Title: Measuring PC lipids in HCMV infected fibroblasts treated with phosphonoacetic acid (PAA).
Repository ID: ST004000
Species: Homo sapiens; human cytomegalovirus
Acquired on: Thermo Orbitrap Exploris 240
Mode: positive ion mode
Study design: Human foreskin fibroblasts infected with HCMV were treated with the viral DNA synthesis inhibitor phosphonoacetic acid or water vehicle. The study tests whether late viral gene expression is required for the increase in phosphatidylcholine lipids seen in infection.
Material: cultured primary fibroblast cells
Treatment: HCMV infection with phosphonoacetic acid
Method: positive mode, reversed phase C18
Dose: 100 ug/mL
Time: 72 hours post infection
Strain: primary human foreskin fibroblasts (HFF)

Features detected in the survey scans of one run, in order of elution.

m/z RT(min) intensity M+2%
803.7396 13.48 2.2e5 -
965.8504 13.48 2.0e5 -
981.8250 13.48 1.2e5 -
797.6575 13.48 1.1e5 -
312.3261 13.48 9.8e4 -
489.3132 13.48 7.8e4 -
614.4833 13.48 6.6e4 -
719.4353 13.48 6.5e4 -
695.7212 13.49 6.9e4 -
668.6935 13.49 6.2e4 -
468.3889 13.51 6.5e4 -
991.8666 13.53 1.5e5 -
707.4904 13.53 8.8e4 -
496.4197 13.53 8.8e4 -
908.2588 13.53 7.0e4 -
1071.0052 13.54 5.0e5 38
1028.9582 13.54 4.5e5 -
1042.9740 13.54 3.3e5 -
1057.9931 13.54 3.1e5 -
1056.9899 13.54 2.5e5 -
764.7277 13.54 1.4e5 -
712.4862 13.54 7.2e4 -
205.0860 13.54 6.3e4 -
705.4207 13.56 9.0e4 -
821.1905 13.56 6.7e4 -
845.7956 13.57 7.1e4 -
801.5704 13.57 6.7e4 -
305.1571 13.57 6.6e4 -
802.7435 13.59 3.3e5 -
892.8692 13.59 1.3e5 -
948.8959 13.59 1.2e5 -
379.9164 13.59 1.1e5 -
815.5853 13.59 8.8e4 -
886.8370 13.59 8.1e4 -
858.8056 13.59 7.4e4 -
876.8003 13.59 6.7e4 -
893.8724 13.61 1.4e5 -
687.2012 13.61 9.7e4 -
1097.0211 13.61 9.3e4 -
972.8747 13.61 7.6e4 -
